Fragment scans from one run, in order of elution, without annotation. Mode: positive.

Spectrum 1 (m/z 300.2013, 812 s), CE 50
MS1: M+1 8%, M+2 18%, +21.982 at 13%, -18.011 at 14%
mz	Relative
267.8674	63
205.5978	68
176.4644	70
133.4313	76
103.1612	77
94.6454	74
89.0599	100

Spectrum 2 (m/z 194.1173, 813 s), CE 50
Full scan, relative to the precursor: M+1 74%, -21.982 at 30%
mz	Relative
194.1170	60
135.0442	100
107.0493	31
58.0651	31

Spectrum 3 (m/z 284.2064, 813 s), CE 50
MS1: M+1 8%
mz	Relative
224.7466	100
88.0093	100

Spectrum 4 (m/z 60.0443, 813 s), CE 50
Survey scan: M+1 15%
mz	Relative
60.0444	100
43.0178	36
42.0338	1

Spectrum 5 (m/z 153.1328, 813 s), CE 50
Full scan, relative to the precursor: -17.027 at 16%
mz	Relative
136.1069	14
89.0974	100
53.0672	14

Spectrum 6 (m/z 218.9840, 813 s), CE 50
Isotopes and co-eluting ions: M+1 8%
mz	Relative
152.1912	87
136.9316	100
91.0953	79
65.0389	87

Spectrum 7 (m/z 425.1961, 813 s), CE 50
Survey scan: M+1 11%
mz	Relative
372.6666	79
278.1404	92
219.0703	100
62.0647	75

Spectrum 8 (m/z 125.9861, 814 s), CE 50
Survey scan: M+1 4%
mz	Relative
113.0961	40
108.0448	100
80.3824	34
64.1171	30
63.6741	35
56.8706	31
53.6933	33

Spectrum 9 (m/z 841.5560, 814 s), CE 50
mz	Relative
768.4358	47
767.4492	97
750.8978	46
654.3597	100
544.9965	50

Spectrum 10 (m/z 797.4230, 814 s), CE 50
mz	Relative
654.3571	100

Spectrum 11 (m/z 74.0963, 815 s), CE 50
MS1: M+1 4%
mz	Relative
74.0964	100
46.0651	11

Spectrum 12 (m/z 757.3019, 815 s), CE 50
mz	Relative
752.6530	100
611.5070	56
448.4929	57

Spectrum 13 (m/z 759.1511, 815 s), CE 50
mz	Relative
254.9132	26
129.1024	32
110.0717	100
93.9252	26
86.0964	53
84.0807	73

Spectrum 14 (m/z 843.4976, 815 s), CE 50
mz	Relative
2768.9707	83
1169.7217	100
842.7839	89

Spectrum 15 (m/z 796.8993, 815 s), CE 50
mz	Relative
769.1046	90
767.4387	100
653.5439	84

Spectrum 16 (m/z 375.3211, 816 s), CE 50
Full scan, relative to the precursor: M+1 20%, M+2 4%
mz	Relative
290.2560	100
241.8867	86
163.9478	94
75.9121	96
72.0972	96

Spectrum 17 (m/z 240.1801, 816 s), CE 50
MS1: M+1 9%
mz	Relative
221.2150	100
174.3792	95

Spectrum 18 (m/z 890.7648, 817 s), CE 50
mz	Relative
866.5167	55
795.4220	39
772.9224	49
767.4406	80
654.3621	100
637.3467	35
606.9956	36
553.3085	65
538.2256	48
467.1884	33

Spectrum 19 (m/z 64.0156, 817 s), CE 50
mz	Relative
57.4277	97
53.9609	94
40.9287	100

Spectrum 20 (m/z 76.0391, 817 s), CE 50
mz	Relative
76.0391	95
71.4849	89
61.7551	99
61.0095	98
60.1739	85
48.3378	90
43.4859	80
41.8713	100

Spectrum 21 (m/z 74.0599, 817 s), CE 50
mz	Relative
74.0602	7
46.0651	100

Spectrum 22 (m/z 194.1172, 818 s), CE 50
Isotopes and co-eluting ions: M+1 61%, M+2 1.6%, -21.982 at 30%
mz	Relative
194.1176	44
135.0439	100
107.0496	20
58.0650	37

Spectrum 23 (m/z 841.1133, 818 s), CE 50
mz	Relative
820.4781	100
807.4506	52
767.4473	70
654.3560	69
553.3132	46
546.2509	45
475.1785	44

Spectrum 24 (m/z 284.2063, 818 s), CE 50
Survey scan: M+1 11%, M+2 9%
mz	Relative
228.4381	100
157.5744	65
99.1143	71
69.3623	95
67.9275	80

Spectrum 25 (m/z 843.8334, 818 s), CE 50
mz	Relative
761.2274	100

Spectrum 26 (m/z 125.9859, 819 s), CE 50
mz	Relative
108.0444	100
103.0674	31
84.9449	32
41.9246	36

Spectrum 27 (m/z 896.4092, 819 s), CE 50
mz	Relative
880.3745	71
817.2401	69
670.9297	70
662.6199	72
654.2111	73
608.1025	100
582.6730	69
545.7415	71
431.2978	74
400.8340	69

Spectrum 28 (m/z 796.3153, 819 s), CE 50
mz	Relative
249.0128	29
141.1018	33
129.1029	32
120.0809	42
110.0717	100
86.0967	51
84.0807	57

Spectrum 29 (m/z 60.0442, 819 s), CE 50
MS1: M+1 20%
mz	Relative
60.0444	100
43.0178	36
42.0339	1

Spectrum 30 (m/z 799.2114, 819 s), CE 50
mz	Relative
274.1646	26
120.0808	33
110.0715	100
86.0966	50
84.0807	78

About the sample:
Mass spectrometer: Thermo Orbitrap Exploris 240
Sample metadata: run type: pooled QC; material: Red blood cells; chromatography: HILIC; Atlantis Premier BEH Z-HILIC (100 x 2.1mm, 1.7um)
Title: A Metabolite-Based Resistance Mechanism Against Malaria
